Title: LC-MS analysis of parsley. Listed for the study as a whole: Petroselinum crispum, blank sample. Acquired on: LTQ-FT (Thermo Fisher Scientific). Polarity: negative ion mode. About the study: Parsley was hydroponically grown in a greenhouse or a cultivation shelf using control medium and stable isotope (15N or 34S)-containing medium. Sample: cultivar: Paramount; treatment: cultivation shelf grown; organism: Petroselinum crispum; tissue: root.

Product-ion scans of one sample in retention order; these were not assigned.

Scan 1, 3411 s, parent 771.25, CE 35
269.08/32
306.10/4
501.31/5
545.22/100
563.23/5
738.31/6
739.15/5

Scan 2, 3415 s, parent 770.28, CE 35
269.22/5
272.26/7
306.19/100
431.54/4
479.24/5
545.32/15
546.24/16
563.29/13
564.36/9
576.48/7
594.47/37
620.44/7
624.35/11
641.25/4
652.43/17
673.86/5
676.41/10
678.19/6
690.38/5
694.09/37
702.38/20
708.28/5
710.25/8
720.25/24
722.35/7
725.26/6
726.39/46
734.33/48
738.32/96
740.39/4
752.33/65

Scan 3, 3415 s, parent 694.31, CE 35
254.08/12
272.15/24
421.36/27
462.22/14
487.39/6
531.38/43
565.28/100
650.23/4
676.31/23

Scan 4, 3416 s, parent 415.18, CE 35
136.01/34
136.98/89
149.05/21
167.03/15
193.12/7
209.05/12
210.98/10
217.21/55
219.12/61
221.21/53
223.02/7
235.20/5
251.03/49
257.28/70
259.22/19
261.28/80
269.18/32
275.25/6
277.20/12
279.20/11
291.24/100
295.34/5
309.21/66
335.33/5
369.18/7
371.46/9
397.17/43

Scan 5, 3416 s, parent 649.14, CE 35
556.85/4
604.74/26
605.36/100
630.24/9
631.28/8

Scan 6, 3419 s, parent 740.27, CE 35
564.31/17
640.41/5
662.31/11
692.38/5
704.30/47
722.26/100

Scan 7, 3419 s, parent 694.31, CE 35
254.15/12
272.20/23
418.42/6
421.36/23
462.30/19
531.34/42
546.36/4
565.28/100
676.37/26

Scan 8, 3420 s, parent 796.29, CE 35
254.05/6
288.16/4
323.03/4
375.11/18
408.25/5
417.22/7
442.29/4
452.36/12
468.33/5
470.33/9
486.22/33
504.28/73
523.16/4
524.23/4
538.29/21
666.86/4
667.47/14
700.31/5
734.55/9
744.38/10
752.38/8
760.29/6
762.33/9
778.26/100

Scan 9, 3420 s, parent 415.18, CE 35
136.02/30
136.99/68
149.05/18
167.08/11
193.14/5
209.04/13
211.07/4
217.12/43
219.12/57
221.13/65
227.24/7
235.15/6
249.26/13
251.11/49
257.19/68
259.26/16
261.29/79
269.04/20
275.24/13
277.26/9
291.24/100
309.26/58
357.26/5
397.12/42

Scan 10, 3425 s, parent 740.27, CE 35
564.34/17
640.36/4
662.32/14
692.43/7
704.35/49
722.24/100

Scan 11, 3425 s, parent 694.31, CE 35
254.11/17
272.10/28
306.19/5
386.33/8
418.18/6
421.31/25
462.21/15
531.34/44
564.78/17
565.41/100
675.40/4
676.30/30

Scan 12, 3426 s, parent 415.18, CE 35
135.83/36
137.00/89
149.07/25
167.08/13
193.05/4
207.04/5
209.13/11
211.19/4
217.22/57
219.11/68
221.25/52
223.20/5
227.21/8
231.18/6
235.21/5
247.16/5
251.10/61
257.17/66
259.30/25
261.28/85
269.05/36
275.23/5
277.39/9
279.25/7
291.26/100
295.38/7
309.22/50
357.22/5
368.75/7
371.27/9
397.19/55

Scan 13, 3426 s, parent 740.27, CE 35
564.52/5
565.42/13
641.44/5
663.33/12
687.41/6
693.30/6
705.35/55
723.21/100

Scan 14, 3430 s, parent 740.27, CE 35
564.39/17
662.42/14
686.36/5
692.36/6
704.32/47
722.23/100

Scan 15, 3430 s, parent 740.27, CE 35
565.37/15
663.39/12
687.45/6
693.44/5
697.27/5
705.34/52
723.33/100

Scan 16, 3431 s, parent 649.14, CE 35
565.11/4
605.22/100
617.60/5
630.30/6

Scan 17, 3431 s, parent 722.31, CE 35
253.94/12
306.14/51
413.13/6
526.47/4
662.27/100
671.69/6
674.41/6
675.84/8
677.43/5
678.32/12
686.20/16
692.26/7
699.89/9
704.35/44

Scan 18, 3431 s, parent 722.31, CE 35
254.20/5
272.19/7
288.16/5
306.19/42
307.07/8
317.21/9
562.30/16
588.40/7
606.28/100
624.30/22
662.37/5
664.36/6
680.55/6
688.37/11
705.24/5
706.36/13

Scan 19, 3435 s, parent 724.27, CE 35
254.15/7
306.13/33
317.34/8
562.42/17
588.29/9
606.29/100
624.38/20
680.31/5
706.40/7

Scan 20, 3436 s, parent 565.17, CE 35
179.11/8
239.17/9
269.03/8
270.21/7
283.19/22
313.07/9
314.50/8
315.23/32
324.21/7
355.27/10
357.09/4
369.22/25
371.14/4
373.27/42
385.16/42
386.21/12
433.05/7
463.09/5
493.24/30
503.36/6
505.21/15
517.21/12
521.47/11
535.32/100
547.28/7

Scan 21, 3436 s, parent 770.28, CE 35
288.38/4
306.18/66
388.09/6
397.46/4
435.17/7
461.13/6
475.01/4
476.24/9
497.17/9
546.32/6
564.38/4
594.30/52
620.34/5
624.07/11
634.34/8
636.10/4
638.36/5
652.32/46
668.39/6
670.34/7
674.13/4
678.29/8
690.18/6
694.20/16
708.44/16
710.22/25
720.22/21
722.27/17
725.77/10
726.44/18
733.79/15
734.41/77
737.63/13
738.41/64
751.19/7
752.35/100

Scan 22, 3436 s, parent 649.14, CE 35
272.15/7
305.97/6
564.97/6
605.21/100
631.00/8

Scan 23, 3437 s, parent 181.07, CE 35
58.89/6
71.01/6
84.92/5
88.86/30
100.90/44
113.01/12
115.03/4
118.87/35
130.92/14
143.02/13
148.96/11
160.99/7
162.99/100

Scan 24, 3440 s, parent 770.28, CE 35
254.10/6
272.19/5
306.14/57
435.40/8
497.36/14
594.25/51
596.34/4
624.28/10
634.48/7
649.93/7
652.36/31
668.50/6
670.35/7
690.39/5
708.30/15
710.23/17
720.23/8
722.38/16
724.83/5
725.73/9
726.45/26
734.33/100
738.26/36
751.63/6
752.36/67

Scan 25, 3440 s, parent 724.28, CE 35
254.17/6
272.16/6
288.08/4
306.14/22
317.25/10
544.24/4
562.42/18
588.27/6
606.32/100
624.32/15
706.23/9

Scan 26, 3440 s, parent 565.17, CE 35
178.92/6
239.00/6
269.17/14
270.20/7
271.12/11
283.10/19
295.26/5
313.22/16
315.05/42
324.18/20
342.23/6
355.09/6
369.17/31
373.30/45
379.34/5
385.18/50
386.21/9
433.13/6
463.14/14
493.23/37
503.17/4
505.34/17
517.28/14
521.32/9
535.30/100
547.36/12

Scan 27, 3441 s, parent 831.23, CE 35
787.31/100
788.30/49

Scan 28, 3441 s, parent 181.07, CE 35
58.84/6
71.00/5
85.02/5
88.87/35
100.98/39
112.93/12
118.86/40
130.96/16
143.00/12
148.89/10
161.02/10
163.05/100

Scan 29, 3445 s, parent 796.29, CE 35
254.08/9
323.14/7
375.13/10
408.38/4
417.32/17
424.15/5
442.27/9
452.29/10
468.18/7
470.35/8
486.15/51
504.24/96
520.27/14
524.26/6
538.24/47
642.27/5
667.37/21
734.39/5
744.18/8
751.48/6
752.50/15
760.40/8
762.32/11
778.36/100

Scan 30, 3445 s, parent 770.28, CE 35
306.20/27
321.24/5
435.26/11
479.31/5
576.23/6
594.24/62
624.39/4
650.21/4
652.37/14
668.37/4
670.30/16
690.46/6
708.34/11
710.22/26
716.26/4
722.30/28
726.20/16
733.88/13
734.48/100
738.36/26
751.72/5
752.33/70

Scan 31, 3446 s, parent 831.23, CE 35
787.37/100
788.34/84

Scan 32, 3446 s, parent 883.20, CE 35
254.99/43
313.98/15
357.46/18
379.18/15
393.23/25
433.39/16
442.37/28
504.16/62
521.28/33
600.24/23
607.46/44
610.25/20
623.53/24
625.40/100
633.78/16
635.48/14
660.39/24
675.46/36
687.59/15
705.45/19
720.36/29
722.44/19
752.24/15
754.44/70
764.42/14
778.54/31
779.87/19
796.42/38
815.50/17
833.15/21
834.59/89
838.37/86
839.47/91
863.55/16
864.49/97
865.21/28

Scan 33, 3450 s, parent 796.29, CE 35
254.10/7
323.14/5
375.25/6
383.06/6
390.18/5
408.28/4
417.27/13
424.20/5
442.22/13
452.12/7
460.38/6
468.27/5
470.22/5
486.26/45
504.19/100
538.22/24
633.32/5
667.37/8
744.33/9
762.33/12
778.24/48

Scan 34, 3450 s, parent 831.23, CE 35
787.29/100
812.41/6

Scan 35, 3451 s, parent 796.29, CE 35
254.21/6
375.18/8
383.22/4
417.23/10
442.25/11
452.26/5
460.22/7
468.23/5
470.25/6
486.21/49
487.23/6
504.23/100
505.30/17
538.23/30
667.35/6
744.35/8
762.30/10
778.33/37
779.28/12

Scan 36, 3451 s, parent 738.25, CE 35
272.21/7
306.21/30
431.31/7
465.26/12
530.34/6
562.24/36
564.36/8
566.16/6
578.17/14
594.38/4
620.45/5
634.32/6
658.34/14
676.32/22
678.29/9
679.25/8
690.47/6
694.35/46
702.36/37
706.43/5
708.26/19
718.47/4
720.24/100

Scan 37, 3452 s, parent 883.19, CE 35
415.23/20
416.26/26
434.25/24
449.37/23
538.44/16
561.97/17
570.45/20
609.20/21
624.54/36
625.18/90
668.39/20
692.28/39
703.43/20
705.38/16
732.53/17
737.22/31
753.42/43
754.27/23
780.46/44
781.08/19
784.46/23
786.69/20
802.83/27
805.40/27
811.26/46
820.50/21
834.98/21
838.57/100
839.46/40
846.63/19
850.49/50
851.33/19
853.18/20
860.69/19
864.31/59
865.51/61

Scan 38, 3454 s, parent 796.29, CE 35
254.15/6
323.20/5
357.14/5
375.21/6
378.25/6
416.52/4
417.32/11
426.38/5
442.25/14
452.25/9
460.31/5
468.21/5
470.12/6
486.25/54
504.22/100
520.35/5
538.33/18
667.36/5
744.40/9
762.35/12
778.21/39

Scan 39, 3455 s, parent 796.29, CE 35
254.08/5
323.22/4
375.29/9
383.10/5
417.22/11
442.22/10
452.24/8
460.32/5
470.28/6
486.21/40
487.35/10
504.27/100
505.26/19
538.24/22
539.28/6
667.47/5
744.45/4
762.44/9
763.34/5
778.26/27
779.32/12

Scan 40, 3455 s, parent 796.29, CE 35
254.17/12
323.11/7
341.15/6
365.32/6
375.24/11
376.37/7
383.28/5
390.27/7
391.29/5
408.41/6
417.39/18
418.23/12
426.32/6
442.21/15
443.30/15
452.14/5
468.20/5
469.11/7
470.31/12
471.36/6
486.18/44
487.22/44
488.23/20
504.24/89
505.26/100
506.32/44
538.27/21
539.20/21
540.21/14
634.44/6
668.49/9
745.56/7
763.40/18
764.43/7
779.27/47
780.39/31
